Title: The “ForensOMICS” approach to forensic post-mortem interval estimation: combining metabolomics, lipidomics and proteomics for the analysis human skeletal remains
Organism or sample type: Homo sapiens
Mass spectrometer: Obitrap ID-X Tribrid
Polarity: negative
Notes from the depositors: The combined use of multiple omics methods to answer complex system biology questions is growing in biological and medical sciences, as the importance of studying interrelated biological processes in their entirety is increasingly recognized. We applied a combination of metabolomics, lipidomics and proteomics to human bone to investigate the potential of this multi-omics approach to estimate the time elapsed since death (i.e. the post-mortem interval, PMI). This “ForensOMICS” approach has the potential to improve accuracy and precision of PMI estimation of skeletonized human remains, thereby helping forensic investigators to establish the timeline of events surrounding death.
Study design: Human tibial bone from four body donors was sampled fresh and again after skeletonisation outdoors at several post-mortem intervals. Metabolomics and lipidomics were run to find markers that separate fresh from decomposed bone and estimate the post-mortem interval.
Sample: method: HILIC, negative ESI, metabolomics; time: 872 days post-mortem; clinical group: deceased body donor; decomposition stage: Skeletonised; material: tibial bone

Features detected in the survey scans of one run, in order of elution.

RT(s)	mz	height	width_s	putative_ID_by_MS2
213	849.5016	1.2e6	8
213	572.4333	3.2e5	7
213	623.4981	4.8e5	7	C36H67N2O6-
214	461.3982	4.0e5	7	C30H53O3-
214	782.5158	4.5e5	7
215	427.2321	3.2e6	6
215	417.2035	3.7e5	6
216	634.4698	2.7e6	6	C34H68NO7S-
216	495.4400	4.7e5	8	C31H59O4-
219	709.5098	1.9e6	6
219	699.4809	8.7e5	6
219	592.4315	4.9e5	10
219	823.4867	4.2e5	6
219	602.4438	3.1e5	11
221	616.4593	1.4e6	7
221	591.4276	1.3e6	10
221	961.6010	4.6e5	6
221	1011.5899	3.2e5	7
224	641.4200	5.4e5	7
224	531.4876	6.1e5	7	C34H63N2O2-
224	354.2786	3.2e5	6
225	574.4488	7.9e6	6
225	1035.6344	8.5e5	7
226	1025.6060	2.0e6	7
226	1149.6116	3.3e5	7
228	535.4713	9.2e5	7
228	1052.6245	6.8e5	8
228	695.4942	4.5e5	9
228	601.4240	4.7e5	6
229	713.4958	3.8e5	6
229	723.5253	1.1e6	6
230	618.4749	1.2e7	8	C34H68NO6S-
230	686.4628	5.8e5	7
230	796.5317	5.7e5	14
230	451.3393	3.5e5	13
233	709.5097	1.2e7	6
233	383.3513	6.8e6	13	C24H47O3-
233	699.4811	4.4e6	6
233	508.3540	3.7e6	8	C29H51NO4P-
233	823.4865	1.9e6	6
233	777.4967	8.2e5	6
233	748.5204	6.9e5	6
233	576.3413	4.1e5	6
233	409.3668	3.4e5	16
234	726.4999	1.9e6	8
234	1047.8625	1.8e6	6
234	1073.6052	6.5e5	6
234	604.4596	5.4e5	13
234	663.5027	4.8e5	6
235	1051.6199	5.2e5	15
237	735.5255	2.5e6	7
237	1035.6137	2.1e6	6
237	1049.6498	7.8e5	7
237	752.5149	4.2e5	7
237	1073.8782	4.1e5	7
237	1025.5859	3.9e5	6
237	849.5017	3.8e5	7
237	1039.6212	1.6e6	7
237	725.4965	9.0e5	7
237	1061.6324	7.2e5	7
237	1066.6402	6.3e5	7
239	1065.6367	3.8e5	18
242	1063.8844	3.8e5	7
242	616.4593	3.6e5	8
244	437.3981	5.7e5	10
244	1061.8781	1.5e6	7
244	1115.9247	5.7e5	6
245	723.5254	3.4e7	7
245	713.4970	1.1e7	8
245	740.5154	5.1e6	9
245	837.5018	4.4e6	9
245	791.5122	2.2e6	9
245	762.5359	1.7e6	9
245	677.5180	1.1e6	8
245	742.5452	5.6e5	6
249	749.5406	8.6e6	8
249	739.5122	2.9e6	7
249	766.5307	1.2e6	8
249	863.5173	1.2e6	8
249	1141.9408	6.4e5	4
249	817.5292	6.4e5	9
249	742.5161	5.3e5	10
249	788.5516	4.7e5	7
249	1087.8938	3.4e5	8
249	703.5335	3.2e5	7
251	463.4137	1.2e6	8	C30H55O3-
251	1021.6877	1.1e6	7
251	1011.6591	7.3e5	7
251	1049.6311	4.6e5	6
252	575.4328	3.4e5	5
252	561.4172	3.1e5	6
252	582.4717	6.4e5	7	C34H64NO6-
252	494.3470	4.4e5	5
252	1053.6353	3.1e5	7
253	1035.6135	8.7e5	6
253	583.3652	3.3e5	6
253	1061.6297	3.3e5	6
255	1155.9563	3.4e5	7
256	737.5412	2.5e7	7	C40H73N4O8-
256	727.5128	7.2e6	7
256	851.5175	3.3e6	7
256	805.5281	1.4e6	7	C41H74N4NaO10-
256	776.5522	1.3e6	7
256	691.5338	8.8e5	6
256	810.5474	4.7e5	7
256	1075.8941	4.3e5	7
257	509.4557	3.5e6	8	C32H61O4-
258	754.5308	4.0e6	10
260	588.4645	1.1e6	7	C33H66NO5S-
260	802.5672	6.7e5	8
260	1181.9719	5.3e5	5
260	717.5493	3.5e5	7
260	763.5564	1.1e7	7
260	753.5277	4.0e6	8
260	489.4296	1.4e6	7	C32H57O3-
260	831.5441	9.2e5	9
260	439.4138	5.3e5	8
261	780.5465	1.7e6	8
261	879.5375	4.2e5	9
263	877.5330	2.0e6	8
263	651.4931	8.4e5	7	C37H67N2O7-
263	397.3668	6.5e5	19
263	832.5475	4.8e5	9
263	803.5703	3.2e5	9
269	789.5718	3.5e5	11
269	693.4687	9.0e5	8
273	575.4328	2.1e6	5
278	505.3304	5.8e5	6	C33H45O4-
282	602.4799	4.0e5	8
284	1053.6365	1.5e6	8
284	1079.6521	9.2e5	9
285	1063.6649	7.4e5	8
285	1089.6807	4.5e5	8
289	751.5562	4.4e5	6
289	803.5546	3.1e5	7
290	1118.7210	6.3e5	6
290	1082.7436	4.1e5	6
290	1128.7495	3.3e5	6
291	777.5718	6.2e5	9
293	497.3384	4.7e5	6
294	461.3617	2.4e6	6	C29H49O4-
294	439.4137	9.7e5	7	C28H55O3-
294	737.5408	8.0e5	6
294	524.3573	3.9e5	6
294	877.5331	3.6e5	8
294	727.5121	3.6e5	6
294	1127.6522	3.4e5	7
294	753.5275	8.3e5	8
295	1101.6364	5.3e5	6
296	763.5565	1.9e6	8
296	637.4298	4.3e5	6
296	411.3825	3.6e5	19	C26H51O3-
299	653.5088	1.6e6	7	C37H69N2O7-
299	1093.6681	1.1e6	8
299	1103.6972	5.3e5	8
299	824.5630	4.3e5	7
299	1067.6527	1.8e6	10
299	1077.6813	9.1e5	10
299	719.4845	5.6e5	7	PG 32:1, C38H73O10P [M-H]-
299	1191.6581	3.2e5	10
304	707.4845	6.4e5	7
305	614.4799	4.1e5	6
307	628.4957	3.2e5	6
308	751.5564	2.8e6	8
309	891.5486	1.4e6	9
309	865.5330	5.5e5	8
309	777.5720	7.8e6	9
309	767.5433	3.3e6	9
309	741.5281	1.3e6	8
309	465.4294	1.1e6	9	C30H57O3-
309	845.5588	7.2e5	9
309	744.5262	5.7e5	6
309	816.5827	4.7e5	9
309	1125.6810	3.9e5	10
310	794.5619	1.2e6	9
310	731.5648	3.1e5	9
312	770.5449	5.5e5	9
312	1115.6526	5.3e5	10
312	846.5621	3.9e5	9
313	1039.6904	8.3e5	7
313	566.4768	7.4e5	8	C34H64NO5-
314	1049.7189	1.4e6	7
316	491.4451	1.9e6	8
316	1040.6934	7.2e5	7
317	1023.7037	1.1e6	6
317	1013.6749	6.9e5	6
317	1077.6622	4.0e5	6
318	1081.6684	9.2e5	7
318	1091.6964	5.7e5	8
318	1108.6870	3.3e5	7
318	1132.7362	3.2e5	6
318	719.5322	8.8e5	6
319	803.5876	8.1e5	8
321	611.3971	8.2e5	7
322	621.4350	7.3e5	6
322	804.5881	4.5e5	13
324	765.5723	5.7e6	7
324	755.5435	1.8e6	7
324	879.5487	8.7e5	7
324	833.5588	3.7e5	7
325	791.5877	1.4e7	8
325	781.5592	4.8e6	9
325	905.5643	2.3e6	8
325	808.5776	1.7e6	8
325	859.5745	1.1e6	8
325	830.5984	7.4e5	9
325	745.5811	4.5e5	8
327	745.5466	4.3e5	6	C40H78N2O8P-
328	1129.6680	3.1e5	6
328	561.4536	6.0e5	6
328	518.3832	3.6e5	6
328	696.5509	3.4e5	6
329	479.3723	6.6e5	6	C29H51O5-
329	749.5423	5.9e5	7	C39H78N2O9P-
329	628.4956	5.7e5	6
332	467.4450	4.6e5	7
334	817.6030	1.3e6	7
334	639.5292	7.5e5	6	C37H71N2O6-
334	807.5741	6.7e5	6
337	721.5001	5.1e5	8	PG 32:0, C38H75O10P [M-H]-
339	568.4560	1.5e6	6	C33H62NO6-
339	558.4273	6.7e5	6
340	585.4461	4.4e5	6
341	660.4588	1.4e6	6
341	753.5261	3.8e5	6
342	588.4821	9.6e5	6	C33H66NO7-
342	578.4534	5.9e5	6
343	686.4740	9.3e5	7
346	572.4296	6.0e6	5	C35H58NO5-
348	909.5754	6.2e5	8
350	835.5308	5.8e5	6	PI 34:1, C43H81O13P [M-H]-
351	575.4691	4.6e5	6
352	1107.6836	3.8e5	7
354	733.5477	1.1e6	6
354	1108.6868	3.6e5	7
355	1081.6680	7.5e5	6
355	1091.6965	3.6e5	5
355	643.4403	3.5e5	5	C35H63O10-
356	570.4715	3.7e5	6
359	805.6034	8.6e5	7
359	795.5734	3.8e5	7
359	1172.7672	3.2e5	7
360	674.4739	6.9e5	7	PE 31:1, C36H70NO8P [M-H]-
361	823.5312	3.9e5	6
362	582.4716	4.6e5	6	C34H64NO6-
363	791.5875	2.0e6	6
363	781.5586	8.7e5	6
363	905.5640	3.2e5	6
364	763.5583	1.3e6	6
365	747.5154	1.5e6	7
366	467.4449	4.3e6	6
366	773.5309	1.3e6	7	PG 36:2, C42H79O10P [M-H]-
366	765.5698	4.6e5	6
367	572.4871	3.5e5	6	C33H66NO6-
368	849.5461	4.5e5	8	PI 35:1, C44H83O13P [M-H]-
368	1121.6987	3.5e5	8
368	1097.6842	3.7e5	8
368	951.2299	3.1e5	6
370	1095.6833	7.1e5	8
372	609.5186	4.0e5	6	C36H69N2O5-
373	540.4613	4.7e5	6
376	662.4744	7.4e5	7	PE 30:0, C35H70NO8P [M-H]-
377	570.4716	5.5e5	5
377	805.6031	1.2e7	7
377	795.5747	4.5e6	7
377	919.5799	1.7e6	7
377	779.5877	1.5e6	7
377	822.5931	1.3e6	8
377	873.5898	8.2e5	7
377	844.6136	6.3e5	7
377	762.5268	5.3e5	6
377	769.5589	4.7e5	8
377	759.5958	3.8e5	7
378	772.5554	2.9e6	6
378	752.5291	5.7e5	7	C42H74NO10-
380	840.5416	4.2e5	6
381	493.4606	2.8e6	10	C32H61O3-
381	923.5910	2.0e6	6
381	459.3460	7.5e5	6	C29H47O4-
382	991.5779	3.6e5	6
382	837.5467	4.2e5	11	PI 34:0, C43H83O13P [M-H]-
382	925.5976	3.6e5	6
382	688.4895	3.2e5	6
383	572.4872	3.8e5	6	C33H66NO6-
384	635.4503	3.6e5	5
385	674.4739	3.2e5	6
385	831.6184	4.2e5	8
385	639.4276	3.5e5	6
386	586.5029	6.6e5	6	C34H68NO6-
386	1173.7562	4.2e5	5
387	883.5370	4.4e5	7
388	747.5630	1.1e7	6
388	815.5504	1.4e6	6
388	519.4763	5.2e5	23	C34H63O3-
390	819.6187	2.3e7	7
390	773.6116	7.6e5	6
391	809.5905	6.2e6	8
391	836.6082	1.7e6	7
391	887.6054	1.3e6	8
391	858.6291	9.3e5	8
393	793.6033	2.5e6	6
393	933.5954	1.9e6	7
393	783.5744	8.9e5	6
393	888.6087	7.0e5	8
393	760.5553	3.3e5	6	C41H78NO11-
395	623.5344	1.1e6	6	C37H71N2O5-
395	659.5109	3.5e5	6
396	577.4451	6.4e5	5	C35H61O6-
397	623.4506	4.2e5	5
397	845.6336	6.2e5	7
402	688.4897	2.1e6	6	PE 32:1, C37H72NO8P [M-H]-
403	660.5297	6.4e5	6
403	696.5060	4.4e5	6
405	714.5045	1.6e6	7
405	554.4767	2.8e6	6	C33H64NO5-
405	544.4481	1.2e6	5
405	668.4540	4.6e5	5
405	586.4584	3.8e5	5
406	571.4669	7.6e5	6
406	596.4872	7.4e5	5
406	705.5527	2.1e6	6
407	600.5185	1.1e6	6	C35H70NO6-
407	787.5464	3.5e5	5
407	556.4891	3.2e5	7
408	590.4897	5.2e5	6
408	584.4872	7.5e5	6	C34H66NO6-
409	616.5134	1.0e6	6	C35H70NO7-
409	744.5606	5.6e5	7	C41H78NO10-
409	574.4585	3.3e5	6
409	606.4845	4.9e5	6
410	749.5786	1.4e6	6
411	937.6070	2.3e6	6
411	1005.5938	4.6e5	6
412	918.6674	7.4e5	5
413	580.4923	1.4e6	6	C35H66NO5-
413	570.4636	5.8e5	6
413	597.4833	4.1e5	6
413	623.5345	1.2e6	6	C37H71N2O5-
414	962.6930	4.6e5	6
415	639.4455	4.2e5	6	C36H63O9-
416	676.4896	3.6e5	6
417	590.4898	4.5e5	6
417	649.5504	4.6e5	7
418	618.4716	3.3e5	6	C37H64NO6-
418	761.5786	1.0e6	6	SM 35:1;O2, C40H81N2O6P [M+HCOO]-
421	851.5621	2.6e6	6
421	702.5054	7.5e5	7
423	693.5761	4.0e5	6
424	674.5451	3.9e5	6
425	610.5026	8.8e5	6
425	612.5179	5.7e5	9	C36H70NO6-
425	600.4742	5.5e5	6
426	643.5495	4.0e5	5
426	633.5551	3.4e5	5
427	556.4924	5.5e5	5	C33H66NO5-
427	590.4898	4.3e5	7
428	367.2424	6.3e5	17
428	394.2611	4.1e5	6
430	600.5185	7.7e5	9	C35H70NO6-
432	591.4606	9.5e6	6	C36H63O6-
432	632.4983	1.3e6	7
432	585.4295	8.5e5	6
432	658.3974	5.7e5	81
432	659.4483	4.5e5	5
433	581.4321	1.7e6	7
433	608.4512	7.4e5	7
435	495.4764	9.1e6	6	C32H63O3-
435	706.4888	1.5e6	6
435	563.4636	8.1e5	6
435	827.7498	3.1e5	6
435	568.4924	3.7e6	5	C34H66NO5-
435	585.4828	8.5e5	5
435	682.4696	5.2e5	5
435	941.8353	3.3e5	6
436	558.4640	1.3e6	6
436	604.5054	4.1e5	6
437	614.5340	8.9e5	5	C36H72NO6-
437	833.6346	6.3e5	6
438	598.5030	2.9e6	6	C35H68NO6-
438	607.4558	6.1e5	5	C36H63O7-
438	712.4801	4.0e5	6
438	588.4743	1.3e6	6
438	615.4930	6.1e5	6
438	865.5786	3.5e5	10
438	666.4902	3.2e5	5
439	648.4824	8.3e5	6	C38H66NO7-
439	951.6222	4.9e5	6
439	807.6194	3.9e5	7
439	800.5867	9.1e5	6	C44H82NO11-
441	702.5055	1.7e6	6
442	803.6224	4.6e5	5
442	728.5194	5.2e5	8
443	580.4924	4.0e5	6
446	521.4920	3.5e6	11	C34H65O3-
446	604.5055	4.8e5	6
446	801.5621	3.7e5	5	PG 38:2, C44H83O10P [M-H]-
446	830.5887	1.9e6	10	PC 36:2, C44H84NO8P [M+HCOO]-
446	614.5340	1.0e6	6	C36H72NO6-
448	804.5731	2.1e6	5
448	775.5944	1.8e6	6	C42H84N2O8P-
